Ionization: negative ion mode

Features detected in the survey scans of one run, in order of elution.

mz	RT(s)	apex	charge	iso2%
134.863	965	2.5e1	-	-
1042.564	965	1.8e1	-	-
944.706	965	1.6e1	-	-
1083.729	965	1.4e1	-	-
976.576	965	2.5e1	-	-
713.189	965	2.5e1	-	-
775.399	965	2.4e1	-	-
844.374	965	2.4e1	-	-
113.923	965	2.3e1	-	-
125.872	965	1.9e1	-	-
135.891	965	1.5e1	-	-
831.628	966	3.5e1	-	-
170.832	966	2.4e1	-	-
118.899	966	1.4e1	-	-
203.835	966	1.2e1	-	-
990.587	967	3.3e1	-	-
781.622	967	1.9e1	-	-
134.866	968	4.2e1	-	-
423.257	968	3.8e1	-	-
1029.544	968	3.6e1	1	-
135.897	968	2.4e1	-	-
643.444	968	1.9e1	-	-
871.655	968	3.3e1	-	-
606.196	968	2.2e1	-	-
945.705	968	1.9e1	-	-
1063.536	968	1.6e1	-	-
236.820	968	1.5e1	-	-
493.116	968	1.5e1	-	-
494.099	969	3.9e1	-	-
466.347	969	2.6e1	-	-
172.830	969	1.8e1	-	-
184.862	969	1.2e1	-	-
703.530	969	1.2e1	-	-
433.335	969	2.7e1	-	-
775.382	969	2.1e1	-	-
241.793	969	1.8e1	-	-
943.671	970	3.4e1	-	-
875.664	970	2.6e1	-	-
537.376	970	1.3e1	-	-
264.169	970	1.7e1	-	-
